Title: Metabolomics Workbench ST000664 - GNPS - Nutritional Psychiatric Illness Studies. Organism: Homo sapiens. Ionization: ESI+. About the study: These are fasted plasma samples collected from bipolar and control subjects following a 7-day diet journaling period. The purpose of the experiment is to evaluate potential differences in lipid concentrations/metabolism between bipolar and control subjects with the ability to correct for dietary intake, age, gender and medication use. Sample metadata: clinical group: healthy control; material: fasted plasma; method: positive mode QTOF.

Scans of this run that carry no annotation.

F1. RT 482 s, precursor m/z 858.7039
strong (>30%): 800.6473
medium (5-30%): 184.0739 858.7118
weak (<5%): 561.4162 717.6080 763.5067 850.6786

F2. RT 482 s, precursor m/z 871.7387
strong (>30%): 813.6828
medium (5-30%): 184.0733 871.7352

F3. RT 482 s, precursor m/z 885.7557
strong (>30%): 827.6880
medium (5-30%): 184.0738
weak (<5%): 825.6619

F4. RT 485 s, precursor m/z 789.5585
strong (>30%): 184.0736 195.0362
medium (5-30%): 185.0770 789.5696
weak (<5%): 186.0785 771.6648

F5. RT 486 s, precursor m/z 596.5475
strong (>30%): 340.2935 578.5220 578.5748
medium (5-30%): 236.2376 237.2442 238.2468 264.2717 265.2769 313.2740 314.2753 339.2885 560.5710 578.5494 596.5527
weak (<5%): 255.2457 266.2745 337.2646 370.3576

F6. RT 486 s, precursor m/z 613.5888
strong (>30%): 340.2938 578.5209
medium (5-30%): 313.2742 314.2776 339.2902 596.5322

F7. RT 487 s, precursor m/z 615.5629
strong (>30%): 580.5253 615.5674
medium (5-30%): 313.2757 314.2771 315.2800 316.2854 339.2893 340.2928 341.2968 342.3003 578.5205 579.5242 598.5350

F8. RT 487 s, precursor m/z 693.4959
strong (>30%): 633.4796 693.5021
medium (5-30%): 295.1960 321.2083 377.2375
weak (<5%): 59.0631 253.1926 321.2320 339.2224 558.5782 576.5608

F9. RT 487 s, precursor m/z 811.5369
strong (>30%): 184.0736 617.5119 631.6177 793.6684
medium (5-30%): 217.0181 262.2514 613.6094 628.5983 649.6232 752.5869
weak (<5%): 185.0784 263.2567 265.2705 628.5710 630.6165 670.6042 752.5318 809.0004

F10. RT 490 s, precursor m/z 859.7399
strong (>30%): 801.6808
medium (5-30%): 184.0737 859.7310

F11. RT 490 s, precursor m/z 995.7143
strong (>30%): 801.6819
medium (5-30%): 184.0736 995.7068

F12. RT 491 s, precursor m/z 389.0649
strong (>30%): 195.0367
medium (5-30%): 116.9687 371.0563 389.0692
weak (<5%): 134.9784

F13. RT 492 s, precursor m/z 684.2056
strong (>30%): 684.1970
medium (5-30%): 341.0166 355.0688 429.0871
weak (<5%): 73.0493 147.0666 207.0322 221.0833 266.9998 281.0522 295.1040 324.9897 359.0290 400.9813 445.1232 489.0528

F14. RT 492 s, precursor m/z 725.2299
strong (>30%): 725.2256
medium (5-30%): 59.0631 427.0107 603.0317 621.0378 643.5336
weak (<5%): 195.0343 228.1632 324.9133 426.9933 445.0243 448.9805 542.4805 542.5002 561.0165 610.5072 664.9854 666.5038

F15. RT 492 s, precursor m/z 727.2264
strong (>30%): 727.2322
medium (5-30%): 59.0627 636.0004 669.4929
weak (<5%): 184.0748 195.0354 472.9577 606.9597 669.4621 669.5182

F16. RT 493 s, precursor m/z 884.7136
strong (>30%): 824.6631 826.6599
medium (5-30%): 184.0725 765.5890
weak (<5%): 641.6041

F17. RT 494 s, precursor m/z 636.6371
strong (>30%): 601.5164 636.6379
medium (5-30%): 59.0632 264.2697 337.2728 339.2860 554.4665 618.5938 618.6302 619.5113 619.5414
weak (<5%): 262.2531 282.2874 310.3162 339.3028 600.6140 601.4808 601.5500

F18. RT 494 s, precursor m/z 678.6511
strong (>30%): 678.6487
medium (5-30%): 59.0630
weak (<5%): 262.2548 311.2629 333.2848 383.3089 461.3582 563.5428 580.5369 601.5188 602.5847 620.6021 643.5136 660.6227 661.4491 661.5127 661.5422 676.5081

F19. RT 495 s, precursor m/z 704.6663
strong (>30%): 704.6645
medium (5-30%): 59.0636 184.0732
weak (<5%): 185.0778 262.2574 264.2712 369.3527 370.3531 610.5975 628.6051 646.6015 686.5640

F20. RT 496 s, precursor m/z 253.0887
strong (>30%): 59.0633 116.9685 195.0360
medium (5-30%): 134.9785 253.0893
weak (<5%): 88.9378 114.9534 152.9901

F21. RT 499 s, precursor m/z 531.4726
strong (>30%): 195.0389 237.0878 419.3443 475.4084
medium (5-30%): 107.0445 116.9675 149.0614 205.1186 219.1775 253.0981 514.2957

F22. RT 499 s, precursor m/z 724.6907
strong (>30%): 724.6927
medium (5-30%): 59.0606 361.2701 666.6221
weak (<5%): 184.0716 364.2552

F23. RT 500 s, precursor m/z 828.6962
strong (>30%): 828.6956
medium (5-30%): 184.0730 648.6265 810.6788
weak (<5%): 185.0773 264.2693 618.6202 630.6190 632.6301 655.6170 770.6036 780.6144 798.6163 815.6931 816.6982 817.7040 818.7037 819.7175

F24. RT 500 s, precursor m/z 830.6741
strong (>30%): 184.0735 650.6405 668.6417 772.6145 812.6858 823.6606
medium (5-30%): 185.0784 264.2679 632.6200 640.6201 649.6261 668.6711 764.5918 778.5836 778.6155 822.7075 823.7161 824.6436

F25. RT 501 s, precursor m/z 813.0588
strong (>30%): 184.0731 632.6325 794.6817
medium (5-30%): 264.2672 614.6228 616.6290 650.6335 778.5961 787.6691 788.6734 795.6801 809.6458 810.6232
weak (<5%): 282.2811 787.6194 788.6122 809.6915 810.6563

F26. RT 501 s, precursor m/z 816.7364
strong (>30%): 184.0737 185.0767
medium (5-30%): 125.0011 758.5670 798.6922 814.0773
weak (<5%): 86.0983

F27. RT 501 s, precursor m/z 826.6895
strong (>30%): 184.0736 778.6069 815.6985
medium (5-30%): 654.6110 816.7059

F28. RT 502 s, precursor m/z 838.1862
strong (>30%): 654.6143 655.6172 778.6058 779.6107
medium (5-30%): 838.1832

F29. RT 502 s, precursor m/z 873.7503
strong (>30%): 815.6977
medium (5-30%): 184.0739 873.7515

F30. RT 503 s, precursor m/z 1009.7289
strong (>30%): 815.6989
medium (5-30%): 184.0736 1009.7280

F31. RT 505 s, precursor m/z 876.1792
strong (>30%): 817.7032
medium (5-30%): 184.0735 816.6997 818.7059 837.6802 846.1639 876.1754
weak (<5%): 185.0766 778.6049 838.6847

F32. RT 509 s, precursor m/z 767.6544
strong (>30%): 767.6510
medium (5-30%): 467.3718 468.3757 493.3922 494.3908 578.5234
weak (<5%): 59.0650 155.1009 184.0744 185.0738 282.2818 308.2907 467.4010 468.4018 577.4971 577.5156 578.4811 708.5397

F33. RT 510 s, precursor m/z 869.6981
strong (>30%): 811.6036
medium (5-30%): 184.0751 778.6028 809.6566 810.5856 837.6890 838.6898 842.6117
weak (<5%): 59.0633 655.6274 779.6095 810.6263 838.6493 839.6907

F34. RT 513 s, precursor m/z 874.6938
strong (>30%): 253.0893 816.7010
medium (5-30%): 184.0736 195.0358 680.6638 815.5911 815.6978
weak (<5%): 59.0625 691.6011

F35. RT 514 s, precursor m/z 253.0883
strong (>30%): 59.0633 116.9686 195.0371
weak (<5%): 88.9378 114.9528 134.9789 152.9892

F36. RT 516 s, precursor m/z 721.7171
strong (>30%): 580.5429 604.6031 622.6121
medium (5-30%): 59.0632 236.2393 264.2690 369.3515 405.3172 586.5897 721.7151
weak (<5%): 321.2101 370.3646 433.3566 574.5877 586.6133 630.6163 661.4963 704.5516

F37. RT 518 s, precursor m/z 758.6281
strong (>30%): 184.0733
medium (5-30%): 281.0506 341.0184 355.0717 415.0355 429.0880 503.1044
weak (<5%): 221.0854 326.9668

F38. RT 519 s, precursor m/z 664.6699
strong (>30%): 664.6666
medium (5-30%): 59.0631 646.6385
weak (<5%): 266.2828 278.2853 279.2873 280.2911 369.3484 370.3529 552.3277 588.5939 606.6155 608.3907 616.6246 628.6307 629.5372 647.5411 647.5757

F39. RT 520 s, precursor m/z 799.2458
strong (>30%): 411.0457 799.2440
medium (5-30%): 59.0628 217.0179 605.0798
weak (<5%): 184.0721 393.0350 587.0551 781.0829 782.5676

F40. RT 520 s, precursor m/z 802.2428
strong (>30%): 184.0736 802.2426
medium (5-30%): 59.0625
weak (<5%): 185.0765 195.0349 217.0141 750.1228

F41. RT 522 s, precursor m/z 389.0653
strong (>30%): 195.0363
medium (5-30%): 116.9685 371.0551 389.0646
weak (<5%): 134.9791

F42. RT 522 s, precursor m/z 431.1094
strong (>30%): 195.0360 237.0827
medium (5-30%): 116.9679 431.1122

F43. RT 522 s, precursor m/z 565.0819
strong (>30%): 371.0547
medium (5-30%): 195.0355 329.0073 565.0797
weak (<5%): 116.9683 268.9506 310.9997 353.0435

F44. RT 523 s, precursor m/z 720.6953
strong (>30%): 720.6898
medium (5-30%): 59.0633 369.3442 579.5366
weak (<5%): 184.0711 335.2176 404.3337 589.4579 605.5469 644.6353 703.5554

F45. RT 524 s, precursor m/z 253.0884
strong (>30%): 59.0632 116.9684 195.0364
medium (5-30%): 134.9784 253.0900
weak (<5%): 88.9381 114.9527 152.9890

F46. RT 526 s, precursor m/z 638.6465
strong (>30%): 620.6258
medium (5-30%): 251.2562 264.2676 265.2722 266.2751 602.6122 638.6370
weak (<5%): 250.2550 252.2616 283.2832 590.6107 618.6168

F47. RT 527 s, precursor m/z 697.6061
strong (>30%): 369.3518 370.3542 697.6025
medium (5-30%): 59.0628 293.2077 294.2142 311.2228 312.2258 680.5659
weak (<5%): 147.1200 161.1316 175.1548 189.1655 582.5359 618.6147 695.4431

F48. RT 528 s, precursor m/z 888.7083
strong (>30%): 253.0887
medium (5-30%): 59.0634 195.0352 694.6774 829.6014 830.6884 853.6942 853.7273
weak (<5%): 184.0748 658.5972 726.7021 828.5906

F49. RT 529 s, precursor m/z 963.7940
strong (>30%): 963.7908
medium (5-30%): 727.5742 837.6758 859.6565 905.6953 905.7356 945.7831
weak (<5%): 253.0869 285.0819 756.5375 756.5674 782.6561 799.4787 865.7026 901.5377 903.6154 903.6429 903.6693

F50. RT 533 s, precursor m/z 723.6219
strong (>30%): 723.6172
medium (5-30%): 59.0623 369.3505 370.3538 706.5005
weak (<5%): 175.1525 206.1942 320.2320 323.2191 579.3574 580.3719 608.5455 632.6384 636.6458 688.5564 706.5746 706.6036 721.3026

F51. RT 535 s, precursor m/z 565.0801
strong (>30%): 371.0544
medium (5-30%): 195.0368 329.0089 565.0823
weak (<5%): 268.9544 310.9961 353.0397

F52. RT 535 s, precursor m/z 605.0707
strong (>30%): 217.0185 411.0459
medium (5-30%): 605.0673
weak (<5%): 411.2383 587.0541

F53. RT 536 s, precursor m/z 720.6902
strong (>30%): 369.3511 579.5308 720.6900
medium (5-30%): 184.0736 335.2216 703.5714
weak (<5%): 59.0633 147.1154 287.2649 317.2163 605.5447 644.6216 685.5594

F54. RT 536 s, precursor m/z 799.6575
strong (>30%): 799.6567
medium (5-30%): 184.0729 217.0175 411.0451 695.6101
weak (<5%): 59.0634 218.0229 412.0468 526.4144 587.0583 605.0835 606.0715 606.0927 672.6262 694.6046 739.5307 781.6620 797.0811

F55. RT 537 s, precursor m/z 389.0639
strong (>30%): 195.0362
medium (5-30%): 116.9683 371.0551 389.0656
weak (<5%): 134.9783

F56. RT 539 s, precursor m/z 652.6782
strong (>30%): 634.6395
medium (5-30%): 264.2690 265.2723 266.2763 616.6285
weak (<5%): 253.2720 282.2793 283.2827 604.6299 632.6348

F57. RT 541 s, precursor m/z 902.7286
strong (>30%): 253.0891
medium (5-30%): 59.0628 195.0359 708.6935 843.6129
weak (<5%): 843.6506 844.6531

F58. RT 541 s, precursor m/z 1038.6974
strong (>30%): 195.0361 371.0551 389.0638
medium (5-30%): 844.6774 1021.8311
weak (<5%): 116.9686 310.3059 613.5495 614.5563 844.6487

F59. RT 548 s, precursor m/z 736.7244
strong (>30%): 577.5061 701.5709 719.5833 736.7190
medium (5-30%): 59.0631 179.0017 431.2799 437.3548 438.3565 439.3655 449.2878 462.3679 463.3708 575.5122 576.5037 701.6136 719.5199 734.3538

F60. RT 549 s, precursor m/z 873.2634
strong (>30%): 873.2622
medium (5-30%): 59.0634 184.0723 195.0365
weak (<5%): 185.0790 195.0535 575.5007 599.5138 813.4424 814.5990 814.6574 815.6838 815.7078 838.6385 838.6998 856.6832 856.7431
